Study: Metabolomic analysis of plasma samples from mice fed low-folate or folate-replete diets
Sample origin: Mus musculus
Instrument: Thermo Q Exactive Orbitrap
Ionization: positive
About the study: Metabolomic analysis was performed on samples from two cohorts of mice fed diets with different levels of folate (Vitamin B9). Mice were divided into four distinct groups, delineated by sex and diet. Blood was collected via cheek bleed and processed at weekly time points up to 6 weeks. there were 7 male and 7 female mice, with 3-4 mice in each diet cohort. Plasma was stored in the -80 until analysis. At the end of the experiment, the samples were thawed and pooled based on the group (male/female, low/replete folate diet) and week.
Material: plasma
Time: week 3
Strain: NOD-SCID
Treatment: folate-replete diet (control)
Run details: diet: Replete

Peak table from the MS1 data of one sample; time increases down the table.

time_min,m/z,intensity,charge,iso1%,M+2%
12.60,776.453,1.7e5,-,-,-
12.60,168.138,1.7e5,-,-,-
12.60,212.177,1.1e5,-,-,-
12.60,172.152,1.1e5,-,-,-
12.60,241.154,1.1e5,-,-,-
12.62,177.061,1.5e5,-,-,-
12.62,172.116,1.4e5,-,-,-
12.66,145.985,1.3e5,-,-,-
12.68,110.071,1.4e5,-,-,-
12.72,186.124,1.3e5,-,-,-
12.72,109.101,1.3e5,-,-,-
12.74,156.077,1.0e6,-,-,-
12.76,755.660,2.2e5,-,-,-
12.76,788.669,1.6e5,-,-,-
12.78,207.124,9.7e4,-,-,-
12.80,137.071,1.0e6,-,-,-
12.80,248.170,3.1e5,-,-,-
12.80,212.109,1.0e5,-,-,-
12.84,123.964,1.1e5,-,-,-
12.84,84.081,8.9e4,-,-,-
12.88,405.199,1.6e5,-,-,-
12.88,188.139,1.2e5,-,-,-
12.88,142.086,8.4e4,-,-,-
12.90,144.102,1.5e5,-,-,-
12.92,126.103,2.1e5,-,-,-
12.92,236.073,1.4e5,-,-,-
12.92,302.182,1.2e5,-,-,-
12.92,257.149,1.1e5,-,-,-
12.94,155.107,2.4e5,-,-,-
12.94,372.216,2.3e5,-,-,-
12.96,853.619,1.9e5,-,-,-
12.96,74.096,1.1e5,-,-,-
12.96,208.154,7.6e4,-,-,-
12.96,674.230,7.6e4,-,-,-
13.00,142.948,1.5e5,-,-,-
13.00,812.671,7.6e4,-,-,-
13.06,312.178,1.4e5,-,-,-
13.06,382.876,8.8e4,-,-,-
13.08,261.121,8.2e4,-,-,-
13.10,250.051,6.5e5,-,-,-
13.12,396.915,1.3e5,-,-,-
13.12,164.930,1.2e5,-,-,-
13.12,193.095,8.4e4,-,-,-
13.14,144.927,1.3e5,-,-,-
13.16,175.090,7.2e4,-,-,-
13.18,128.953,4.8e5,-,-,-
13.18,220.925,1.3e5,-,-,-
13.18,304.899,8.1e4,-,-,-
13.20,809.584,8.0e4,-,-,-
13.22,365.206,1.8e5,-,-,-
13.22,164.067,8.7e4,-,-,-
13.41,308.091,1.8e5,-,-,-
13.43,447.346,8.6e4,-,-,-
13.43,311.094,7.7e4,-,-,-
13.47,129.102,8.9e5,-,-,-
13.47,246.181,1.6e5,-,-,-
13.47,363.046,1.1e5,-,-,-
13.47,225.052,8.3e4,-,-,-
13.51,358.200,3.7e5,1,18,-
13.51,130.080,1.2e5,-,-,-
13.51,505.257,7.0e4,-,-,-
13.53,147.107,2.3e5,-,-,-
13.53,293.218,1.5e5,-,-,-
13.53,337.169,1.4e5,-,-,-
13.55,147.159,1.2e5,-,-,-
13.55,130.093,9.0e4,-,-,-
13.55,353.147,8.0e4,-,-,-
13.55,251.135,7.8e4,-,-,-
13.57,331.165,1.4e5,-,-,-
13.57,226.086,1.2e5,-,-,-
13.57,315.200,9.7e4,-,-,-
13.59,315.187,2.4e5,-,-,-
13.59,154.124,2.0e5,-,-,-
13.59,136.100,1.6e5,-,-,-
13.59,191.103,1.2e5,-,-,-
13.61,359.164,3.3e5,-,-,-
13.61,101.107,1.3e5,-,-,-
13.61,499.252,7.4e4,-,-,-
13.63,210.109,1.4e5,-,-,-
13.63,131.083,1.3e5,-,-,-
13.63,130.125,1.1e5,-,-,-
13.63,102.091,1.1e5,-,-,-
13.63,267.113,9.4e4,-,-,-
13.63,527.251,8.9e4,-,-,-
13.65,147.161,1.3e5,-,-,-
13.65,413.164,1.0e5,-,-,-
13.65,289.053,7.3e4,-,-,-
13.67,112.076,9.4e4,-,-,-
13.69,90.094,2.3e5,-,-,-
13.69,147.107,1.9e5,-,-,-
13.69,185.069,1.4e5,-,-,-
13.69,402.164,1.0e5,-,-,-
13.71,177.109,2.7e5,-,-,-
13.71,199.091,1.7e5,-,-,-
13.71,207.051,1.5e5,-,-,-
13.71,130.094,7.1e4,-,-,-
13.75,231.069,1.4e5,-,-,-
13.75,785.585,7.1e4,-,-,-
13.81,209.075,1.1e5,-,-,-
13.87,212.087,1.2e5,-,-,-
13.87,983.991,7.7e4,-,-,-
13.91,981.490,7.9e4,-,-,-
13.93,910.328,2.2e5,-,-,-
13.93,915.524,1.1e5,-,-,-
13.95,803.466,2.4e5,-,-,-
13.95,853.618,1.3e5,-,-,-
13.95,975.065,1.3e5,-,-,-
13.97,175.109,3.0e5,-,-,-
13.97,910.394,2.3e5,-,-,-
13.97,803.290,2.1e5,-,-,-
13.97,975.207,2.0e5,-,-,-
13.97,758.774,1.8e5,-,-,-
13.97,853.243,7.6e4,-,-,-
13.99,853.556,2.6e5,-,-,-
13.99,975.133,1.5e5,-,-,-
13.99,910.461,1.4e5,-,-,-
13.99,860.933,1.3e5,-,-,-
13.99,758.832,1.1e5,-,-,-
13.99,910.530,9.3e4,-,-,-
13.99,400.887,7.4e4,-,-,-
14.01,853.494,2.3e5,-,-,-
14.01,910.194,2.2e5,-,-,-
14.01,853.681,1.9e5,-,-,-
14.01,803.229,1.8e5,-,-,-
14.01,803.173,1.7e5,-,-,-
14.01,853.305,1.6e5,-,-,-
14.03,910.261,1.9e5,-,-,-
14.03,175.107,1.6e5,-,-,-
14.03,915.591,1.2e5,-,-,-
14.03,860.807,1.2e5,-,-,-
14.03,794.925,1.0e5,-,-,-
14.05,175.113,5.8e5,-,-,-
14.05,70.065,3.0e5,-,-,-
14.05,803.348,2.7e5,-,-,-
14.05,253.096,1.2e5,-,-,-
14.07,175.059,2.8e5,-,-,-
14.07,175.182,2.6e5,-,-,-
14.09,386.206,7.5e5,1,20,-
14.09,858.238,9.9e4,-,-,-
14.09,909.328,9.5e4,-,-,-
14.09,259.075,9.5e4,-,-,-
14.09,408.188,8.9e4,-,-,-
14.11,371.212,3.2e5,-,-,-
14.11,167.104,3.0e5,-,-,-
14.11,179.090,2.7e5,-,-,-
14.11,910.062,1.5e5,-,-,-
14.11,974.994,1.3e5,2,112,-
14.13,116.071,5.1e5,-,-,-
14.13,184.130,3.2e5,-,-,-
14.13,70.065,3.0e5,-,-,-
14.13,157.108,2.0e5,-,-,-
14.13,349.230,1.4e5,-,-,-
14.13,858.367,1.1e5,-,-,-
14.13,384.220,7.5e4,-,-,-
14.13,180.074,7.4e4,-,-,-
14.15,219.083,7.2e5,-,-,-
14.15,207.109,3.3e5,-,-,-
14.15,229.091,1.8e5,-,-,-
14.15,381.220,1.5e5,-,-,-
14.15,235.057,1.3e5,-,-,-
14.15,803.407,1.3e5,-,-,-
14.15,393.194,1.3e5,-,-,-
14.15,238.115,1.2e5,-,-,-
14.15,219.109,1.0e5,-,-,-
14.17,184.124,1.0e6,-,-,-
14.17,175.129,2.5e5,-,-,-
14.17,213.075,1.7e5,-,-,-
14.17,915.525,1.5e5,-,-,-
14.17,918.460,1.4e5,-,-,-
14.17,159.096,1.2e5,-,-,-
14.17,187.131,8.9e4,-,-,-
14.17,911.591,8.0e4,-,-,-
14.17,237.081,7.5e4,-,-,-
14.17,241.065,7.3e4,-,-,-
14.19,175.056,2.8e5,-,-,-
14.19,70.065,2.8e5,-,-,-
14.19,138.105,2.2e5,-,-,-
14.19,396.214,1.8e5,-,-,-
14.19,983.705,9.4e4,-,-,-
14.19,75.075,8.9e4,-,-,-
14.19,254.092,7.0e4,-,-,-
14.21,185.120,1.4e5,-,-,-
14.21,226.180,8.4e4,-,-,-
14.21,177.119,7.5e4,-,-,-
14.23,918.129,9.8e4,-,-,-
14.23,930.529,9.4e4,-,-,-
14.23,808.286,7.0e4,-,-,-
14.25,814.686,8.6e4,-,-,-
14.25,122.084,7.7e4,-,-,-
14.25,845.047,7.3e4,-,-,-
14.29,910.260,1.1e5,-,-,-
14.31,853.493,1.3e5,-,-,-
14.33,877.662,9.1e4,-,-,-
14.45,853.367,8.2e4,-,-,-
14.56,659.376,9.6e4,-,-,-
14.58,189.135,6.0e5,-,-,-
14.64,620.779,7.7e4,-,-,-
14.66,803.646,1.0e5,-,-,-
14.70,669.875,8.2e4,-,-,-
14.72,616.175,1.5e5,-,-,-
